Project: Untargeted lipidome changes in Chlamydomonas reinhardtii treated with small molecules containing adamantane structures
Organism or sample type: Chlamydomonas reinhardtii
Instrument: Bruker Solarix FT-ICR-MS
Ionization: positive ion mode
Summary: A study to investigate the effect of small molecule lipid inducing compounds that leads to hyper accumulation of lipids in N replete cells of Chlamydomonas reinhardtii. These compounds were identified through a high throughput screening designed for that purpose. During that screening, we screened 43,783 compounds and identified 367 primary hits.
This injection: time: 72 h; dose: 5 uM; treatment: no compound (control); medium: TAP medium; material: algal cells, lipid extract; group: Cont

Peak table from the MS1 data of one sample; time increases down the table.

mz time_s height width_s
1923.959 1221 3.0e6 23
1932.263 1223 5.1e6 49
1936.434 1225 5.6e6 34
1928.098 1227 4.3e6 15
646.095 1229 2.0e6 6
646.154 1231 2.7e6 6
645.688 1231 2.0e6 3
646.621 1231 2.0e6 3
646.638 1233 2.0e6 7
796.528 1233 2.3e6 11
892.610 1233 2.0e6 17
804.534 1235 2.3e6 15
765.413 1236 4.1e6 9
892.620 1236 2.0e6 12
765.323 1236 1.9e6 12
380.219 1237 4.2e6 11
804.566 1238 3.7e6 23
646.133 1238 2.8e6 10
926.473 1238 2.1e6 12
645.668 1238 2.0e6 3
892.565 1238 2.0e6 17
1504.471 1239 1.8e6 12
848.484 1239 1.8e6 26
1504.899 1239 3.8e6 13
848.594 1239 3.2e6 21
848.542 1239 2.4e6 25
925.538 1240 6.3e6 11
462.238 1240 3.7e6 11
925.502 1241 6.7e6 13
1668.946 1241 2.4e6 15
1511.778 1241 2.3e6 5
796.518 1241 2.1e6 7
1668.829 1241 2.2e6 7
848.571 1242 2.3e6 5
760.555 1243 3.5e6 17
717.530 1243 2.0e6 21
761.535 1244 2.0e6 11
803.503 1244 2.0e6 7
1936.451 1245 5.6e6 9
1928.124 1245 4.3e6 9
1944.851 1245 3.0e6 9
645.696 1245 2.2e6 3
646.222 1245 2.4e6 4
645.754 1245 1.8e6 5
767.434 1246 6.0e6 21
672.499 1246 2.8e6 5
760.531 1247 3.1e6 9
672.483 1247 3.9e6 15
767.409 1248 7.7e6 7
767.339 1248 4.9e6 18
716.504 1248 3.9e6 16
672.440 1248 2.2e6 19
628.484 1249 2.7e6 15
716.452 1249 2.5e6 21
383.704 1249 2.1e6 21
716.527 1249 4.8e6 15
763.329 1249 3.0e6 3
804.481 1249 2.8e6 25
1932.323 1250 4.9e6 4
803.488 1250 4.2e6 8
768.415 1250 3.7e6 9
804.537 1250 2.6e6 3
754.485 1250 2.3e6 3
1513.730 1251 2.4e6 3
381.219 1251 2.2e6 3
804.601 1251 1.8e6 7
716.550 1252 5.5e6 7
672.515 1252 5.0e6 5
381.265 1252 4.8e6 5
1940.684 1252 4.5e6 4
1928.167 1252 4.2e6 4
754.071 1252 1.8e6 4
926.492 1253 2.8e6 5
646.020 1253 2.5e6 3
1932.269 1253 5.0e6 4
1940.632 1253 4.5e6 4
1511.437 1253 3.5e6 18
381.272 1254 8.1e6 4
583.398 1254 6.9e6 12
767.384 1254 5.8e6 17
381.292 1254 3.5e6 4
736.484 1254 2.5e6 9
760.508 1254 2.0e6 15
753.967 1255 8.3e6 3
1480.819 1255 3.9e6 5
628.503 1255 2.5e6 12
927.495 1255 2.1e6 5
736.461 1255 1.7e6 8
254.195 1256 3.0e6 5
190.873 1256 2.6e6 6
754.509 1257 4.6e6 7
381.773 1257 4.3e6 5
583.360 1257 3.5e6 33
190.631 1257 5.8e6 4
1480.919 1257 5.1e6 9
152.505 1257 3.6e6 3
583.386 1257 3.3e6 15
1670.775 1257 2.2e6 3
736.423 1257 2.0e6 8
926.391 1258 5.5e6 9
190.622 1258 5.3e6 9
1670.440 1258 2.6e6 9
753.598 1259 7.7e6 25
1671.990 1259 7.7e6 5
381.221 1259 7.2e6 6
803.397 1259 5.1e6 33
1928.117 1259 4.1e6 8
502.429 1259 3.8e6 24
463.246 1259 3.0e6 9
402.238 1259 1.8e6 29
1510.857 1259 7.1e6 7
377.256 1259 2.1e6 12
463.265 1259 1.9e6 7
754.495 1260 7.0e6 24
830.483 1260 6.1e6 27
753.550 1260 5.1e6 5
1670.674 1260 4.4e6 8
1671.676 1260 4.3e6 8
830.564 1260 4.2e6 20
377.242 1260 2.6e6 13
764.679 1260 1.8e6 4
926.316 1260 1.8e6 5
254.505 1261 8.2e6 23
381.757 1261 7.3e6 21
1670.881 1261 7.1e6 9
762.718 1261 3.6e6 9
766.514 1261 1.7e6 23
762.662 1261 6.2e6 9
152.504 1261 6.0e6 8
830.535 1261 5.1e6 26
381.785 1261 4.3e6 18
190.642 1261 3.6e6 5
1944.842 1261 3.0e6 13
762.772 1261 2.9e6 9
152.499 1261 2.9e6 19
502.378 1261 2.7e6 5
762.816 1261 2.3e6 7
646.054 1261 1.9e6 8
762.788 1261 1.9e6 7
152.498 1261 1.8e6 19
2255.212 1262 5.0e6 6
754.603 1262 4.2e6 25
502.763 1262 3.8e6 23
1512.625 1262 2.9e6 21
762.116 1262 2.5e6 8
803.340 1262 2.4e6 24
401.751 1263 2.4e6 25
382.731 1263 2.0e6 27
152.505 1263 7.3e6 14
254.514 1263 3.5e6 23
190.617 1263 2.4e6 13
2250.679 1263 2.2e6 3
152.703 1263 2.0e6 9
254.839 1263 1.8e6 25
502.260 1264 7.0e6 16
190.639 1264 6.4e6 20
502.638 1264 5.7e6 16
376.723 1264 4.4e6 15
152.508 1264 4.3e6 7
376.973 1264 3.4e6 15
1505.800 1264 3.1e6 17
376.985 1264 3.0e6 15
765.342 1264 2.6e6 20
502.970 1264 2.5e6 17
1511.627 1264 2.4e6 3
502.618 1265 4.5e6 23
254.487 1265 3.8e6 20
754.996 1265 2.1e6 22
503.098 1265 1.8e6 23
1940.678 1265 4.5e6 13
254.493 1267 6.6e6 26
1510.683 1267 6.5e6 19
502.324 1267 6.0e6 19
762.675 1267 6.0e6 11
1509.174 1267 5.4e6 10
2250.360 1267 4.8e6 21
502.356 1267 4.6e6 17
754.452 1267 4.3e6 8
762.732 1267 3.7e6 13
502.713 1267 2.6e6 11
763.188 1267 2.0e6 9
301.399 1267 1.8e6 17
762.627 1267 6.7e6 10
502.304 1267 6.6e6 17
2255.189 1267 5.2e6 8
754.038 1267 4.5e6 10
376.736 1267 3.8e6 16
1125.975 1267 2.7e6 20
764.628 1267 2.2e6 17
762.053 1267 2.0e6 11
762.866 1267 1.9e6 18
502.396 1268 2.8e6 17
754.880 1269 5.2e6 31
754.929 1269 3.4e6 18
1125.686 1269 2.5e6 19
502.285 1269 5.3e6 23
190.882 1269 2.9e6 21
764.576 1269 2.4e6 19
762.807 1269 2.3e6 12
502.949 1269 1.8e6 24
502.992 1269 1.7e6 21
1506.007 1270 3.9e6 16
1126.682 1270 3.1e6 16
763.692 1270 2.2e6 16
646.104 1270 2.1e6 3
152.703 1270 1.8e6 5
764.259 1270 1.8e6 21
190.876 1271 6.7e6 21
190.873 1271 5.4e6 21
152.511 1271 2.8e6 18
646.028 1271 2.5e6 4
1511.698 1271 2.3e6 6
1932.311 1271 4.9e6 9
753.548 1272 7.7e6 15
762.794 1272 2.3e6 12
762.204 1273 4.8e6 5
382.215 1273 1.8e6 21
254.196 1274 5.4e6 4
762.146 1274 3.4e6 5
762.744 1274 3.4e6 8
1511.617 1274 3.1e6 12
762.043 1274 2.0e6 11
1513.633 1274 1.8e6 17
1928.175 1275 4.1e6 6
762.772 1275 2.5e6 6
831.568 1275 2.3e6 21
764.734 1275 1.8e6 5
382.744 1275 1.8e6 21
831.486 1275 3.0e6 27
1924.037 1275 2.8e6 6
762.121 1275 2.2e6 8
805.506 1275 1.8e6 29
762.229 1276 6.3e6 7
754.053 1276 4.8e6 12
804.531 1276 4.8e6 26
762.716 1276 3.6e6 9
401.736 1276 3.5e6 29
1932.290 1277 5.0e6 4
646.558 1277 2.3e6 6
830.424 1277 2.0e6 33
381.221 1277 6.6e6 3
754.955 1277 1.9e6 4
796.532 1278 6.5e6 6
381.773 1278 3.1e6 5
799.551 1278 1.9e6 7
1511.434 1279 3.3e6 10
753.465 1279 8.0e6 3
254.168 1279 6.4e6 5
796.480 1279 5.3e6 13
1923.998 1279 3.5e6 9
1671.982 1279 2.1e6 7
398.252 1279 2.0e6 12
788.488 1280 3.8e6 3
754.967 1280 2.4e6 9
767.387 1280 5.8e6 11
767.339 1280 3.8e6 9
383.704 1280 1.8e6 11
767.432 1281 6.6e6 5
796.505 1281 5.1e6 6
583.400 1281 4.5e6 9
803.476 1281 4.2e6 3
796.430 1281 3.4e6 13
1513.448 1282 2.4e6 13
926.558 1282 6.1e6 11
926.493 1282 4.2e6 8
926.392 1282 3.2e6 11
698.479 1282 2.6e6 9
926.456 1282 2.5e6 14
1696.974 1282 2.3e6 5
647.178 1282 2.3e6 3
1696.829 1282 1.7e6 4
796.553 1283 4.8e6 13
952.396 1283 4.7e6 11
789.492 1283 3.5e6 5
1513.653 1283 2.3e6 11
799.524 1283 2.0e6 3
476.251 1283 1.7e6 10
952.570 1284 7.9e6 11
926.523 1284 4.8e6 9
952.471 1284 4.2e6 9
2255.293 1284 2.7e6 6
952.514 1284 6.7e6 8
1514.896 1284 4.4e6 15
1928.159 1284 4.2e6 11
647.133 1284 2.2e6 5
646.203 1284 2.1e6 5
1514.751 1285 3.1e6 9
1698.986 1285 3.0e6 9
646.667 1285 2.9e6 4
1698.837 1285 2.3e6 9
1672.986 1285 2.1e6 13
1515.668 1286 3.2e6 11
1924.034 1286 2.9e6 17
646.225 1286 1.9e6 2
1940.688 1286 4.6e6 17
1944.892 1286 3.0e6 33
2256.149 1286 2.7e6 8
1510.149 1287 2.4e6 3
1699.991 1287 2.3e6 10
1672.808 1287 1.9e6 4
763.451 1288 8.1e6 5
585.412 1288 7.3e6 13
254.841 1288 4.1e6 8
382.275 1288 4.0e6 9
755.469 1288 3.6e6 7
1510.254 1288 2.8e6 9
2259.128 1288 2.4e6 5
765.674 1288 2.1e6 6
765.315 1288 2.0e6 6
755.391 1288 6.1e6 10
805.464 1288 4.3e6 11
2257.179 1288 4.0e6 3
798.445 1288 3.8e6 17
1515.464 1288 2.8e6 13
767.511 1288 2.5e6 16
755.442 1288 2.5e6 8
765.629 1288 2.4e6 9
254.845 1288 2.1e6 9
399.260 1288 2.0e6 17
769.456 1289 6.9e6 10
798.566 1289 5.2e6 17
805.537 1289 2.9e6 13
384.711 1289 2.2e6 30
798.494 1290 6.1e6 17
769.398 1290 5.1e6 31
382.282 1290 2.6e6 7
769.426 1291 7.7e6 16
769.354 1291 4.5e6 24
798.538 1292 5.8e6 13
832.422 1293 4.2e6 11
1578.928 1293 2.5e6 12
832.502 1294 4.9e6 11
770.434 1294 3.1e6 17
832.449 1294 4.7e6 8
832.369 1294 3.6e6 10
1936.498 1295 5.7e6 17
798.510 1296 2.4e6 6
833.480 1296 2.2e6 7
1928.182 1296 4.1e6 8
738.393 1300 5.1e6 10
1944.880 1300 2.8e6 11
369.228 1300 2.2e6 10
724.476 1300 4.4e6 5
791.500 1300 2.7e6 6
765.337 1301 3.5e6 6
1648.999 1301 1.9e6 9
646.777 1301 1.7e6 5
769.468 1302 5.1e6 11
382.274 1302 3.8e6 5
1484.517 1302 3.2e6 13
646.295 1302 1.8e6 5
790.524 1302 4.6e6 6
1839.052 1302 3.1e6 7
646.813 1302 1.9e6 5
464.283 1303 5.4e6 8
769.448 1303 4.6e6 13
1924.018 1303 3.0e6 11
600.423 1303 1.9e6 13
1536.738 1303 1.8e6 3
1484.849 1304 7.9e6 11
1674.466 1304 6.8e6 11
1936.461 1304 5.9e6 16
464.272 1304 5.8e6 7
1675.711 1304 5.5e6 3
1932.288 1304 5.3e6 16
1484.729 1304 1.9e6 3
191.126 1304 3.7e6 5
837.398 1304 2.5e6 11
1351.857 1304 1.9e6 10
724.477 1305 8.1e6 7
1515.819 1305 6.9e6 12
724.397 1305 5.3e6 19
1508.849 1305 3.8e6 5
755.570 1305 3.5e6 12
255.175 1305 2.5e6 7
2422.375 1305 2.0e6 9
382.792 1305 2.0e6 4
755.479 1306 8.4e6 11
1536.883 1306 7.7e6 11
725.470 1306 4.4e6 9
1513.197 1306 3.5e6 3
1675.692 1306 6.1e6 3
1674.697 1306 5.9e6 7
923.492 1306 3.7e6 13
1676.702 1306 3.5e6 6
191.131 1307 4.6e6 9
805.541 1307 4.3e6 15
586.432 1307 3.8e6 14
764.672 1307 2.7e6 5
923.392 1307 2.2e6 15
600.441 1307 1.8e6 10
766.313 1307 1.8e6 6
1928.126 1308 4.6e6 10
585.375 1308 3.6e6 19
395.742 1308 3.5e6 11
1924.000 1308 3.0e6 16
1700.922 1308 2.8e6 4
362.229 1308 2.6e6 17
2257.315 1308 8.5e6 7
805.512 1308 6.2e6 10
